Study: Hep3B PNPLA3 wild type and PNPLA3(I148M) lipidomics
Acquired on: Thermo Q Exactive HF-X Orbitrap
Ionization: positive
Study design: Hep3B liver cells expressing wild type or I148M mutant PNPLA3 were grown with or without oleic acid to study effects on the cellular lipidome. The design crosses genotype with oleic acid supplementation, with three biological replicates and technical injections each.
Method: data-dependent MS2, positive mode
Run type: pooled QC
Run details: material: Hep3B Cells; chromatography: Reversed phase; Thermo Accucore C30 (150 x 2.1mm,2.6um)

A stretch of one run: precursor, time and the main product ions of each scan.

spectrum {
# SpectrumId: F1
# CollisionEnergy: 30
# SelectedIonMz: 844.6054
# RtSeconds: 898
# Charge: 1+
|| peak_mz || Relative ||
|| 122.1213 || 16 ||
|| 126.8984 || 17 ||
|| 148.9517 || 21 ||
|| 161.8563 || 20 ||
|| 177.8528 || 17 ||
|| 205.0848 || 18 ||
|| 302.7964 || 100 ||
|| 411.1041 || 20 ||
|| 500.2935 || 20 ||
|| 598.0095 || 18 ||
|| 705.2946 || 34 ||
|| 773.8505 || 21 ||
}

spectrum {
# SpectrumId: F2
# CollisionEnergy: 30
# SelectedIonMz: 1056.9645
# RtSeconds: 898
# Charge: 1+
|| peak_mz || Relative ||
|| 74.0968 || 100 ||
|| 89.8799 || 33 ||
|| 121.0909 || 39 ||
|| 130.1092 || 30 ||
|| 195.0131 || 35 ||
|| 302.7813 || 65 ||
|| 302.8015 || 63 ||
|| 395.4456 || 38 ||
|| 403.7877 || 32 ||
|| 404.7740 || 38 ||
|| 407.7639 || 34 ||
|| 894.6436 || 38 ||
}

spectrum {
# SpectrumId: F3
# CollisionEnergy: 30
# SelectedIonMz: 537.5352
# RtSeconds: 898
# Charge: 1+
|| peak_mz || Relative ||
|| 98.0600 || 11 ||
|| 141.9181 || 13 ||
|| 153.8561 || 10 ||
|| 210.7562 || 14 ||
|| 281.2943 || 16 ||
|| 282.2787 || 100 ||
|| 299.3056 || 16 ||
|| 302.7891 || 19 ||
|| 355.9695 || 12 ||
|| 472.7292 || 11 ||
}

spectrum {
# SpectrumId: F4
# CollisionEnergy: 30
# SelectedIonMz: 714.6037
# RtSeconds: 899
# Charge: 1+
|| peak_mz || Relative ||
|| 51.9443 || 24 ||
|| 67.0842 || 20 ||
|| 141.9048 || 25 ||
|| 177.0547 || 23 ||
|| 209.8848 || 24 ||
|| 272.0229 || 22 ||
|| 302.7842 || 100 ||
|| 302.8046 || 51 ||
|| 332.1281 || 29 ||
|| 339.2905 || 33 ||
|| 481.0204 || 23 ||
|| 705.8073 || 46 ||
}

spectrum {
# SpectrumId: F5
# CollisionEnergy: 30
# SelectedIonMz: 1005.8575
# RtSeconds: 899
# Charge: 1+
|| peak_mz || Relative ||
|| 302.7939 || 46 ||
|| 358.1124 || 11 ||
|| 578.6158 || 12 ||
|| 698.3778 || 13 ||
|| 702.8878 || 17 ||
|| 705.5872 || 51 ||
|| 1005.8550 || 100 ||
}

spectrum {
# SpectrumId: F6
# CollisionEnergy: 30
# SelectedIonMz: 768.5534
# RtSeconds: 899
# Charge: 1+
|| peak_mz || Relative ||
|| 61.0114 || 82 ||
|| 62.0806 || 87 ||
|| 75.9572 || 79 ||
|| 85.8844 || 68 ||
|| 288.2509 || 71 ||
|| 302.8110 || 100 ||
|| 312.0985 || 85 ||
|| 335.8635 || 88 ||
|| 356.2607 || 81 ||
}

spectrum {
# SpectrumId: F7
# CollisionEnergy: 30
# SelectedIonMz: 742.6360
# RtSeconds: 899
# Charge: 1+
|| peak_mz || Relative ||
|| 90.9611 || 41 ||
|| 302.7819 || 100 ||
|| 302.8021 || 87 ||
|| 444.2202 || 43 ||
|| 702.7382 || 76 ||
|| 715.1606 || 47 ||
}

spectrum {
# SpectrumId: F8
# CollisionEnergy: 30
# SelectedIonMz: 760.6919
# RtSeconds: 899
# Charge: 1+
|| peak_mz || Relative ||
|| 86.0969 || 4 ||
|| 184.0731 || 100 ||
|| 384.3251 || 3 ||
}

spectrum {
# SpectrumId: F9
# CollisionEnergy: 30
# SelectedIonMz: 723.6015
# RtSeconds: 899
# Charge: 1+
|| peak_mz || Relative ||
|| 62.0661 || 5 ||
|| 105.1313 || 4 ||
|| 192.0451 || 4 ||
|| 211.1341 || 10 ||
|| 211.1458 || 37 ||
|| 290.3580 || 4 ||
|| 295.8059 || 4 ||
|| 302.7855 || 11 ||
|| 302.8035 || 5 ||
|| 346.3089 || 4 ||
|| 495.2652 || 7 ||
|| 498.5222 || 4 ||
|| 560.5189 || 4 ||
|| 614.3876 || 4 ||
|| 648.2280 || 4 ||
|| 686.2301 || 4 ||
|| 723.5995 || 100 ||
}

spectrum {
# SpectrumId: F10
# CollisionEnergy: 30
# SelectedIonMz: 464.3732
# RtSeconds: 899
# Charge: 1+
|| peak_mz || Relative ||
|| 74.0058 || 32 ||
|| 75.1084 || 38 ||
|| 78.0732 || 34 ||
|| 112.0877 || 39 ||
|| 167.9619 || 34 ||
|| 171.1380 || 63 ||
|| 248.2383 || 39 ||
|| 302.7847 || 100 ||
}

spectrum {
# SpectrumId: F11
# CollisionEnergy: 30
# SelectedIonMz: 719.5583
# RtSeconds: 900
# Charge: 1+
|| peak_mz || Relative ||
|| 52.9711 || 30 ||
|| 63.9705 || 28 ||
|| 260.0483 || 29 ||
|| 302.7785 || 61 ||
|| 302.7998 || 100 ||
}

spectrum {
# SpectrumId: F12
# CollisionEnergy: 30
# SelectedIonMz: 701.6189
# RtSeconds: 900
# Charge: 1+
|| peak_mz || Relative ||
|| 105.0701 || 6 ||
|| 117.0697 || 3 ||
|| 131.0854 || 5 ||
|| 302.7838 || 6 ||
|| 302.8048 || 4 ||
|| 355.2982 || 12 ||
|| 367.2984 || 5 ||
|| 384.3254 || 100 ||
|| 384.3537 || 4 ||
|| 401.3516 || 17 ||
}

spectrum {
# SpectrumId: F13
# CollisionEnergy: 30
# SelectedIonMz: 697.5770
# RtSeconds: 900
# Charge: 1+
|| peak_mz || Relative ||
|| 95.1224 || 78 ||
|| 339.2875 || 90 ||
|| 341.2823 || 100 ||
|| 360.8501 || 82 ||
|| 408.0946 || 85 ||
|| 443.3105 || 85 ||
|| 521.4904 || 81 ||
|| 525.6003 || 92 ||
}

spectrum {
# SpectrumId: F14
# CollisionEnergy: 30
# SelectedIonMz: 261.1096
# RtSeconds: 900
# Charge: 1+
|| peak_mz || Relative ||
|| 73.0118 || 18 ||
|| 74.0970 || 27 ||
|| 230.0666 || 24 ||
|| 237.2582 || 22 ||
|| 261.1102 || 100 ||
}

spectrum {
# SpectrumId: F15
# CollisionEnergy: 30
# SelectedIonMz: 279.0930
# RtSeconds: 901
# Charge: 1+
|| peak_mz || Relative ||
|| 53.9009 || 5 ||
|| 57.0706 || 5 ||
|| 85.0943 || 5 ||
|| 96.1209 || 4 ||
|| 149.0232 || 14 ||
|| 218.1790 || 4 ||
|| 219.0569 || 7 ||
|| 220.7706 || 4 ||
|| 279.0928 || 100 ||
}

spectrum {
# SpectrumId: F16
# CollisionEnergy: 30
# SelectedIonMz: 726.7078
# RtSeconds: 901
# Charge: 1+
|| peak_mz || Relative ||
|| 56.9975 || 44 ||
|| 107.1036 || 52 ||
|| 122.1206 || 46 ||
|| 161.1315 || 53 ||
|| 199.1247 || 48 ||
|| 205.1408 || 52 ||
|| 302.7851 || 75 ||
|| 381.3828 || 100 ||
|| 385.3262 || 67 ||
|| 698.6511 || 54 ||
}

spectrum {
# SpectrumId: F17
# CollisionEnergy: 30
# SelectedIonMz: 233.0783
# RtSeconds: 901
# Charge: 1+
|| peak_mz || Relative ||
|| 58.9064 || 30 ||
|| 62.0882 || 43 ||
|| 64.8948 || 30 ||
|| 107.8483 || 29 ||
|| 151.0751 || 48 ||
|| 233.0780 || 100 ||
}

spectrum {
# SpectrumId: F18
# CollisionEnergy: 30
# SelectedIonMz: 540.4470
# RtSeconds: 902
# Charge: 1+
|| peak_mz || Relative ||
|| 89.0600 || 100 ||
|| 133.0856 || 76 ||
|| 302.7921 || 88 ||
|| 338.1456 || 42 ||
|| 351.3937 || 46 ||
|| 363.3125 || 45 ||
|| 394.9202 || 44 ||
|| 425.2552 || 46 ||
}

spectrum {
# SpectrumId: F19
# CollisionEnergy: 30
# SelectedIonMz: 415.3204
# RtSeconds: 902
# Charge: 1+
|| peak_mz || Relative ||
|| 73.9044 || 61 ||
|| 77.9737 || 61 ||
|| 81.0703 || 63 ||
|| 83.1123 || 57 ||
|| 119.0853 || 100 ||
|| 130.9805 || 63 ||
|| 138.9556 || 62 ||
|| 230.8127 || 74 ||
|| 302.7933 || 97 ||
|| 309.1743 || 60 ||
|| 355.0692 || 61 ||
|| 393.4772 || 72 ||
|| 415.3197 || 71 ||
}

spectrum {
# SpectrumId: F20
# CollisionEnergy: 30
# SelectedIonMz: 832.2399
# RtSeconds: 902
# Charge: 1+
|| peak_mz || Relative ||
|| 57.9872 || 16 ||
|| 76.8770 || 18 ||
|| 86.0968 || 14 ||
|| 91.0578 || 26 ||
|| 167.0553 || 22 ||
|| 184.0732 || 100 ||
|| 238.0485 || 17 ||
|| 239.0945 || 37 ||
|| 299.0615 || 67 ||
|| 302.7917 || 77 ||
|| 355.0690 || 51 ||
|| 359.0283 || 21 ||
|| 368.2595 || 16 ||
|| 551.7256 || 17 ||
|| 566.8569 || 18 ||
}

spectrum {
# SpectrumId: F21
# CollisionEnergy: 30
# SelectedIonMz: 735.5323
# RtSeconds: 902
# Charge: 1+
|| peak_mz || Relative ||
|| 57.9779 || 13 ||
|| 118.8617 || 11 ||
|| 184.0732 || 100 ||
|| 185.0771 || 13 ||
|| 193.2484 || 11 ||
|| 196.8015 || 12 ||
|| 197.1548 || 11 ||
|| 211.8069 || 72 ||
|| 211.8193 || 31 ||
|| 261.8682 || 11 ||
|| 290.2337 || 11 ||
|| 302.7111 || 12 ||
|| 302.7914 || 29 ||
|| 337.3749 || 12 ||
|| 385.1882 || 13 ||
|| 713.3827 || 13 ||
}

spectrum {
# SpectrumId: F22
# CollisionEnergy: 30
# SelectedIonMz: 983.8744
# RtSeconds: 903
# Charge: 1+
|| peak_mz || Relative ||
|| 131.0854 || 4 ||
|| 145.1008 || 3 ||
|| 302.7894 || 10 ||
|| 321.9153 || 3 ||
|| 355.2981 || 10 ||
|| 367.2982 || 4 ||
|| 384.3252 || 100 ||
|| 401.3517 || 29 ||
|| 653.4469 || 3 ||
|| 670.7901 || 4 ||
}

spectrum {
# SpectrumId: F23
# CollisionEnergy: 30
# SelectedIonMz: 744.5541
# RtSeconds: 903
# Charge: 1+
|| peak_mz || Relative ||
|| 82.0091 || 39 ||
|| 88.0308 || 42 ||
|| 92.9820 || 40 ||
|| 184.0729 || 74 ||
|| 197.2016 || 44 ||
|| 206.2448 || 42 ||
|| 239.7465 || 47 ||
|| 266.0668 || 42 ||
|| 299.7133 || 39 ||
|| 302.7804 || 52 ||
|| 302.8005 || 100 ||
|| 367.1769 || 47 ||
|| 384.3236 || 77 ||
|| 386.3394 || 62 ||
|| 508.2889 || 42 ||
|| 528.2830 || 43 ||
}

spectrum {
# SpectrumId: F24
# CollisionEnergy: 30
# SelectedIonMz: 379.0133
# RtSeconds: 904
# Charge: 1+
|| peak_mz || Relative ||
|| 53.0045 || 22 ||
|| 90.9301 || 24 ||
|| 108.1079 || 27 ||
|| 113.1101 || 23 ||
|| 131.8267 || 27 ||
|| 147.8614 || 26 ||
|| 169.1910 || 23 ||
|| 220.8646 || 23 ||
|| 238.0028 || 23 ||
|| 302.7912 || 100 ||
|| 366.0433 || 24 ||
}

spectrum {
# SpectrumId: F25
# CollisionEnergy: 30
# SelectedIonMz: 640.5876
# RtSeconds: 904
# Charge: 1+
|| peak_mz || Relative ||
|| 51.0143 || 22 ||
|| 190.1690 || 19 ||
|| 197.8233 || 22 ||
|| 280.1164 || 19 ||
|| 302.7801 || 69 ||
|| 302.8019 || 100 ||
|| 637.0874 || 19 ||
}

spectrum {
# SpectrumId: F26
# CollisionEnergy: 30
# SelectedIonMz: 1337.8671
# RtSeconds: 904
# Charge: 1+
|| peak_mz || Relative ||
|| 133.9553 || 6 ||
|| 204.0865 || 17 ||
|| 250.2520 || 8 ||
|| 262.2525 || 100 ||
|| 280.2637 || 8 ||
|| 302.7221 || 6 ||
|| 302.7953 || 9 ||
|| 378.6768 || 7 ||
|| 630.6191 || 7 ||
|| 728.8874 || 7 ||
|| 781.9380 || 7 ||
|| 954.2332 || 7 ||
|| 1277.6494 || 7 ||
}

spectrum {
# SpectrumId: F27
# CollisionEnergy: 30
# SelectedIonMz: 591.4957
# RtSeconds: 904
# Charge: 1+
|| peak_mz || Relative ||
|| 62.9704 || 59 ||
|| 214.8860 || 60 ||
|| 241.1180 || 70 ||
|| 291.2009 || 77 ||
|| 302.7954 || 100 ||
|| 322.1861 || 61 ||
|| 369.2904 || 64 ||
|| 405.9178 || 65 ||
|| 471.5197 || 79 ||
|| 510.7302 || 84 ||
|| 591.4918 || 92 ||
}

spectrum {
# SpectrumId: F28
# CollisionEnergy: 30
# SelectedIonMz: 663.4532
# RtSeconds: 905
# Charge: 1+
|| peak_mz || Relative ||
|| 100.1124 || 38 ||
|| 246.9986 || 12 ||
|| 302.0324 || 16 ||
|| 302.7962 || 44 ||
|| 331.3264 || 13 ||
|| 364.3569 || 37 ||
|| 381.3837 || 100 ||
|| 390.6641 || 13 ||
|| 439.2025 || 20 ||
|| 495.2647 || 90 ||
|| 551.3262 || 19 ||
|| 635.2276 || 14 ||
}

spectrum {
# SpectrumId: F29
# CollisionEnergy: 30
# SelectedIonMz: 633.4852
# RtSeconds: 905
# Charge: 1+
|| peak_mz || Relative ||
|| 62.0915 || 61 ||
|| 68.9197 || 46 ||
|| 81.0702 || 54 ||
|| 85.1017 || 48 ||
|| 177.1534 || 48 ||
|| 208.2442 || 46 ||
|| 302.7992 || 100 ||
}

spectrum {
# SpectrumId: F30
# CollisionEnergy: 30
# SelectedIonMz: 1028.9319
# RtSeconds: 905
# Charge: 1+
|| peak_mz || Relative ||
|| 81.0700 || 4 ||
|| 105.0700 || 4 ||
|| 107.1410 || 4 ||
|| 131.0853 || 5 ||
|| 279.2896 || 4 ||
|| 302.7848 || 15 ||
|| 355.2985 || 8 ||
|| 384.3251 || 100 ||
|| 401.3522 || 36 ||
|| 451.3200 || 4 ||
|| 460.5447 || 4 ||
|| 575.4730 || 5 ||
|| 701.6483 || 4 ||
|| 1021.1832 || 5 ||
}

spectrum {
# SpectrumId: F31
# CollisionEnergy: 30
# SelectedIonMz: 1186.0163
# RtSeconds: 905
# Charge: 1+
|| peak_mz || Relative ||
|| 90.9496 || 18 ||
|| 95.0701 || 16 ||
|| 144.8778 || 16 ||
|| 178.2266 || 16 ||
|| 210.7878 || 88 ||
|| 210.8008 || 100 ||
|| 223.1555 || 17 ||
|| 302.7896 || 47 ||
|| 328.1437 || 18 ||
|| 524.0341 || 20 ||
|| 541.4105 || 21 ||
|| 547.4810 || 19 ||
|| 591.4934 || 36 ||
|| 595.4489 || 19 ||
|| 601.6055 || 18 ||
|| 617.5100 || 73 ||
|| 871.3181 || 18 ||
}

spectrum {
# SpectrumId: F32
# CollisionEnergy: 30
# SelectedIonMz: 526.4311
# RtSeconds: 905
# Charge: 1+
|| peak_mz || Relative ||
|| 69.0023 || 16 ||
|| 84.9394 || 16 ||
|| 89.0601 || 100 ||
|| 126.8975 || 16 ||
|| 133.0857 || 66 ||
|| 133.9104 || 15 ||
|| 155.0943 || 17 ||
|| 178.7836 || 18 ||
|| 302.7794 || 47 ||
|| 302.8007 || 79 ||
|| 322.1356 || 19 ||
|| 521.9597 || 22 ||
}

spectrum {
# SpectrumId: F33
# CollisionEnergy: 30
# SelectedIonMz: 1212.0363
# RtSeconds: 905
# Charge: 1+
|| peak_mz || Relative ||
|| 84.1146 || 26 ||
|| 84.9331 || 29 ||
|| 92.9642 || 28 ||
|| 162.8985 || 29 ||
|| 236.2428 || 28 ||
|| 302.7966 || 69 ||
|| 325.2180 || 32 ||
|| 445.5138 || 31 ||
|| 601.0349 || 31 ||
|| 617.5098 || 100 ||
|| 618.5126 || 99 ||
|| 777.6327 || 33 ||
|| 852.5577 || 33 ||
|| 951.4597 || 36 ||
}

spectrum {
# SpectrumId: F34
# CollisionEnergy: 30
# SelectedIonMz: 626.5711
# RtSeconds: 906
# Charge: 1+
|| peak_mz || Relative ||
|| 134.8883 || 48 ||
|| 235.0045 || 49 ||
|| 240.0989 || 48 ||
|| 302.7824 || 100 ||
|| 343.0309 || 52 ||
|| 391.9615 || 49 ||
}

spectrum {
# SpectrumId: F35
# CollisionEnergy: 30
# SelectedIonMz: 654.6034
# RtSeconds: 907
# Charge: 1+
|| peak_mz || Relative ||
|| 50.0727 || 13 ||
|| 60.0814 || 70 ||
|| 66.0298 || 15 ||
|| 84.8899 || 16 ||
|| 97.9314 || 15 ||
|| 258.2430 || 14 ||
|| 302.7885 || 100 ||
|| 329.0714 || 17 ||
|| 369.9185 || 16 ||
|| 404.6560 || 15 ||
|| 411.8095 || 17 ||
|| 522.0164 || 15 ||
|| 523.1336 || 16 ||
|| 535.3313 || 19 ||
|| 542.7729 || 17 ||
|| 543.8544 || 17 ||
|| 618.3209 || 21 ||
}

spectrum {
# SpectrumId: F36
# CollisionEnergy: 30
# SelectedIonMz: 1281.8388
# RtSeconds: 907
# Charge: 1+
|| peak_mz || Relative ||
|| 252.2682 || 31 ||
|| 260.1936 || 11 ||
|| 264.2683 || 100 ||
|| 274.0911 || 16 ||
|| 290.3316 || 11 ||
|| 302.7805 || 25 ||
|| 302.7983 || 34 ||
|| 390.4326 || 13 ||
|| 516.3914 || 16 ||
|| 537.4803 || 13 ||
|| 566.2203 || 12 ||
|| 630.6175 || 17 ||
|| 728.8241 || 12 ||
|| 778.1603 || 13 ||
|| 787.6959 || 13 ||
|| 796.2296 || 14 ||
}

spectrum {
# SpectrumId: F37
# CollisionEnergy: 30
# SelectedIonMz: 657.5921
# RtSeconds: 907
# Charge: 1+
|| peak_mz || Relative ||
|| 59.0551 || 29 ||
|| 60.0434 || 33 ||
|| 61.9564 || 26 ||
|| 77.1009 || 26 ||
|| 137.0474 || 30 ||
|| 164.1996 || 32 ||
|| 335.1768 || 31 ||
|| 358.3097 || 100 ||
|| 406.3519 || 33 ||
}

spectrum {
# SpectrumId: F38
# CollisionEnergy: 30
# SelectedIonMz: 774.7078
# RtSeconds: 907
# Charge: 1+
|| peak_mz || Relative ||
|| 69.9062 || 6 ||
|| 74.0969 || 90 ||
|| 168.2162 || 7 ||
|| 184.0732 || 100 ||
|| 200.0284 || 7 ||
|| 274.8172 || 7 ||
|| 302.7958 || 18 ||
|| 384.3227 || 15 ||
|| 401.3495 || 8 ||
|| 402.0588 || 7 ||
|| 405.0233 || 7 ||
|| 576.7910 || 8 ||
|| 640.0146 || 7 ||
}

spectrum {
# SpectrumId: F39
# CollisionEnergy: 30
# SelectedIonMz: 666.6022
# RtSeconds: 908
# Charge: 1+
|| peak_mz || Relative ||
|| 100.1125 || 82 ||
|| 105.0699 || 43 ||
|| 131.0853 || 70 ||
|| 138.8921 || 33 ||
|| 197.0355 || 37 ||
|| 241.9313 || 40 ||
|| 279.3482 || 38 ||
|| 302.7823 || 100 ||
|| 314.9822 || 41 ||
|| 356.3043 || 40 ||
|| 381.1895 || 47 ||
|| 382.3860 || 62 ||
|| 384.3250 || 55 ||
|| 384.4023 || 73 ||
|| 385.3290 || 82 ||
|| 514.9933 || 36 ||
}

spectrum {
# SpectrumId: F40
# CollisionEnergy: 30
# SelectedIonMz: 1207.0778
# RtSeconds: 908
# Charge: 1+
|| peak_mz || Relative ||
|| 86.8787 || 27 ||
|| 88.8666 || 24 ||
|| 226.1200 || 29 ||
|| 302.7799 || 62 ||
|| 302.8007 || 88 ||
|| 312.1648 || 29 ||
|| 313.2728 || 100 ||
|| 314.2205 || 25 ||
|| 322.8485 || 26 ||
|| 339.2889 || 75 ||
|| 371.0723 || 25 ||
|| 409.8623 || 27 ||
|| 493.8689 || 27 ||
|| 511.0010 || 32 ||
|| 577.5159 || 58 ||
|| 584.2233 || 29 ||
|| 702.3224 || 34 ||
|| 847.9407 || 29 ||
|| 940.4288 || 32 ||
}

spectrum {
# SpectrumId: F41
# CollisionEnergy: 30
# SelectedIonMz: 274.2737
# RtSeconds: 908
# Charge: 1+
|| peak_mz || Relative ||
|| 59.0086 || 3 ||
|| 64.9591 || 2 ||
|| 65.0864 || 2 ||
|| 149.9559 || 3 ||
|| 274.2736 || 100 ||
}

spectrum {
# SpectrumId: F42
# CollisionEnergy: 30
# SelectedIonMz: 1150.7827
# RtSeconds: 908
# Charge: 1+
|| peak_mz || Relative ||
|| 184.0011 || 8 ||
|| 250.2530 || 15 ||
|| 262.2525 || 100 ||
|| 264.2681 || 12 ||
|| 280.2605 || 8 ||
|| 302.7887 || 37 ||
|| 302.8110 || 8 ||
|| 462.2892 || 7 ||
|| 628.5996 || 10 ||
|| 640.0355 || 8 ||
|| 707.1367 || 8 ||
|| 707.4492 || 10 ||
|| 1037.9465 || 8 ||
}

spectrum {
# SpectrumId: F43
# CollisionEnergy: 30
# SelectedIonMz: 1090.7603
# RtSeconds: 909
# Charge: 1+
|| peak_mz || Relative ||
|| 85.0287 || 3 ||
|| 252.2676 || 11 ||
|| 264.2681 || 100 ||
|| 282.2780 || 12 ||
|| 302.7921 || 9 ||
|| 340.3568 || 4 ||
|| 444.9932 || 3 ||
|| 588.6068 || 5 ||
|| 604.6011 || 4 ||
|| 695.5139 || 3 ||
|| 931.3163 || 3 ||
}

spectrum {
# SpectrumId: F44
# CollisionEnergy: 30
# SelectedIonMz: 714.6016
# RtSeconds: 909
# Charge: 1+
|| peak_mz || Relative ||
|| 62.9675 || 47 ||
|| 127.1666 || 43 ||
|| 145.9254 || 54 ||
|| 302.7983 || 100 ||
|| 343.1484 || 52 ||
|| 382.9379 || 47 ||
|| 644.8282 || 58 ||
}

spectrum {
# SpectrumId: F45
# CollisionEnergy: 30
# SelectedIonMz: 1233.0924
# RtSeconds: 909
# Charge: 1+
|| peak_mz || Relative ||
|| 154.0201 || 13 ||
|| 287.2530 || 13 ||
|| 302.7824 || 44 ||
|| 302.8029 || 19 ||
|| 339.2892 || 100 ||
|| 362.9210 || 13 ||
|| 397.8630 || 13 ||
|| 474.5052 || 13 ||
|| 576.6200 || 16 ||
|| 603.5333 || 14 ||
|| 704.3213 || 16 ||
|| 955.7205 || 15 ||
}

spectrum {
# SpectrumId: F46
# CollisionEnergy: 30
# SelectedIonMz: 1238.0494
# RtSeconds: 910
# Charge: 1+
|| peak_mz || Relative ||
|| 143.0669 || 9 ||
|| 176.1268 || 11 ||
|| 273.0741 || 10 ||
|| 302.7931 || 50 ||
|| 310.8719 || 10 ||
|| 340.9102 || 11 ||
|| 373.7076 || 10 ||
|| 391.9611 || 13 ||
|| 617.5072 || 41 ||
|| 643.5265 || 100 ||
|| 702.0435 || 11 ||
}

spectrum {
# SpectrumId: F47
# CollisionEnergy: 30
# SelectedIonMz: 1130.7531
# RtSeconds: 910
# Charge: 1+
|| peak_mz || Relative ||
|| 227.8231 || 3 ||
|| 265.9277 || 3 ||
|| 302.7748 || 6 ||
|| 302.7966 || 16 ||
|| 375.8445 || 3 ||
|| 377.2522 || 4 ||
|| 450.6715 || 3 ||
|| 654.3492 || 4 ||
|| 707.1904 || 4 ||
|| 813.1881 || 3 ||
|| 850.7817 || 3 ||
|| 968.6992 || 29 ||
|| 1130.7522 || 100 ||
}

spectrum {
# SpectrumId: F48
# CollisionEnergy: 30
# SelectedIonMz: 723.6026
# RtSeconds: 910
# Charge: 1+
|| peak_mz || Relative ||
|| 63.9650 || 6 ||
|| 68.9198 || 6 ||
|| 127.9005 || 6 ||
|| 261.7946 || 8 ||
|| 302.7811 || 11 ||
|| 302.8014 || 15 ||
|| 412.0412 || 6 ||
|| 495.2643 || 19 ||
|| 551.3289 || 11 ||
|| 701.3130 || 11 ||
|| 723.5999 || 100 ||
}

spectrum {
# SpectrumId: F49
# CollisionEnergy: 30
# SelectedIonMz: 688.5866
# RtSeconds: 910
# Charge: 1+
|| peak_mz || Relative ||
|| 63.0902 || 29 ||
|| 89.0602 || 53 ||
|| 93.1207 || 26 ||
|| 133.0856 || 41 ||
|| 155.9572 || 27 ||
|| 291.8902 || 28 ||
|| 302.7921 || 100 ||
|| 367.3192 || 73 ||
|| 400.4411 || 27 ||
|| 427.9529 || 27 ||
|| 632.8685 || 29 ||
|| 654.2344 || 28 ||
|| 660.0032 || 35 ||
}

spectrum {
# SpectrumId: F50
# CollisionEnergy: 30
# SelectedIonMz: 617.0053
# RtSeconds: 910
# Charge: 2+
|| peak_mz || Relative ||
|| 91.1080 || 15 ||
|| 114.2845 || 17 ||
|| 138.5212 || 15 ||
|| 203.0671 || 18 ||
|| 254.5914 || 18 ||
|| 272.5699 || 15 ||
|| 283.5296 || 18 ||
|| 288.0511 || 15 ||
|| 302.7989 || 54 ||
|| 305.2446 || 24 ||
|| 313.2729 || 100 ||
|| 335.2554 || 31 ||
|| 339.2885 || 33 ||
|| 358.2119 || 14 ||
|| 361.2704 || 24 ||
|| 403.3213 || 18 ||
|| 415.0623 || 17 ||
|| 576.5282 || 21 ||
|| 577.0709 || 18 ||
|| 622.0223 || 25 ||
|| 703.0497 || 22 ||
}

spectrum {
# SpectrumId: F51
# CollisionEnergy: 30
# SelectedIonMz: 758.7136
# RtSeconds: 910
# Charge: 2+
|| peak_mz || Relative ||
|| 124.9996 || 4 ||
|| 184.0731 || 100 ||
|| 186.9292 || 3 ||
|| 299.0613 || 14 ||
|| 302.7943 || 12 ||
|| 359.0270 || 6 ||
|| 384.3255 || 5 ||
|| 402.7917 || 4 ||
|| 467.2560 || 3 ||
|| 698.3536 || 3 ||
|| 862.1091 || 3 ||
|| 1122.2529 || 4 ||
}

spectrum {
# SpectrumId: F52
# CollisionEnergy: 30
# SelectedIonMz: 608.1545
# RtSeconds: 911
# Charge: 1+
|| peak_mz || Relative ||
|| 53.0737 || 100 ||
|| 62.0065 || 90 ||
|| 70.9951 || 79 ||
|| 71.9095 || 83 ||
|| 588.6119 || 93 ||
}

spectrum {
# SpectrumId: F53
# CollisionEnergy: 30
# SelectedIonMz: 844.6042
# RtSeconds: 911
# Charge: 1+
|| peak_mz || Relative ||
|| 83.0859 || 34 ||
|| 109.1015 || 32 ||
|| 132.8431 || 26 ||
|| 142.8575 || 26 ||
|| 145.0127 || 28 ||
|| 149.1324 || 40 ||
|| 177.7932 || 29 ||
|| 180.1999 || 27 ||
|| 180.9934 || 27 ||
|| 291.1412 || 30 ||
|| 302.7840 || 100 ||
|| 302.8056 || 59 ||
|| 570.1039 || 35 ||
|| 659.5923 || 38 ||
}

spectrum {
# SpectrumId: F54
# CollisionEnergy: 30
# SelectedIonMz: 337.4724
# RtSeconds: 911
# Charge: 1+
|| peak_mz || Relative ||
|| 62.0300 || 60 ||
|| 86.8643 || 63 ||
|| 150.0218 || 53 ||
|| 152.1673 || 59 ||
|| 174.9252 || 52 ||
|| 231.0313 || 63 ||
|| 238.1270 || 65 ||
|| 302.7882 || 100 ||
|| 329.9931 || 52 ||
}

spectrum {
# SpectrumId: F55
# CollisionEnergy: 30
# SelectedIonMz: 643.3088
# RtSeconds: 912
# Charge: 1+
|| peak_mz || Relative ||
|| 80.9050 || 11 ||
|| 95.0858 || 14 ||
|| 144.9852 || 12 ||
|| 167.2164 || 11 ||
|| 174.9518 || 11 ||
|| 186.7904 || 10 ||
|| 302.7911 || 50 ||
|| 305.2453 || 12 ||
|| 339.2895 || 100 ||
|| 361.2697 || 63 ||
|| 361.7982 || 12 ||
|| 388.3328 || 11 ||
|| 390.0976 || 10 ||
|| 416.7919 || 11 ||
|| 594.6983 || 13 ||
|| 624.3663 || 11 ||
}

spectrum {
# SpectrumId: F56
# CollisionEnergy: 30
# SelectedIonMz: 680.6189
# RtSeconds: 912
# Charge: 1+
|| peak_mz || Relative ||
|| 58.9453 || 10 ||
|| 60.0814 || 100 ||
|| 103.0045 || 10 ||
|| 119.8769 || 10 ||
|| 194.8327 || 12 ||
|| 302.7840 || 36 ||
|| 324.1497 || 12 ||
|| 338.1896 || 14 ||
|| 495.2647 || 34 ||
}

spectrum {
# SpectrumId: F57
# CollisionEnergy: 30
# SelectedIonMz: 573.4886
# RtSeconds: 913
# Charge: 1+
|| peak_mz || Relative ||
|| 65.0885 || 49 ||
|| 79.0946 || 42 ||
|| 241.7883 || 47 ||
|| 302.7833 || 84 ||
|| 302.8034 || 100 ||
|| 443.3653 || 47 ||
|| 443.4003 || 45 ||
|| 532.8817 || 54 ||
|| 538.3834 || 52 ||
}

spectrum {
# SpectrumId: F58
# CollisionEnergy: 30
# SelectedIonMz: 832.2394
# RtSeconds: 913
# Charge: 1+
|| peak_mz || Relative ||
|| 91.0576 || 27 ||
|| 126.0118 || 16 ||
|| 184.0730 || 100 ||
|| 190.9841 || 14 ||
|| 239.0950 || 20 ||
|| 299.0607 || 40 ||
|| 302.7825 || 31 ||
|| 302.8026 || 20 ||
|| 331.7648 || 14 ||
|| 355.0692 || 42 ||
|| 359.0264 || 25 ||
|| 378.9669 || 13 ||
|| 485.1700 || 15 ||
|| 486.0137 || 14 ||
|| 513.2955 || 16 ||
|| 559.1531 || 14 ||
|| 700.9466 || 17 ||
}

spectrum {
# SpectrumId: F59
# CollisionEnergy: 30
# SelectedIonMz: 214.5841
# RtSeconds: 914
|| peak_mz || Relative ||
|| 68.9505 || 54 ||
|| 72.9482 || 64 ||
|| 92.0756 || 50 ||
|| 191.0237 || 100 ||
|| 198.1272 || 48 ||
}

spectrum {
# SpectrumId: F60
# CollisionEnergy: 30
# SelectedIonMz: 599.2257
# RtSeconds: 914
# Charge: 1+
|| peak_mz || Relative ||
|| 50.0707 || 30 ||
|| 77.9885 || 31 ||
|| 114.9490 || 24 ||
|| 124.9913 || 26 ||
|| 134.0329 || 25 ||
|| 213.8833 || 27 ||
|| 302.7861 || 100 ||
|| 305.7335 || 27 ||
|| 525.8151 || 35 ||
}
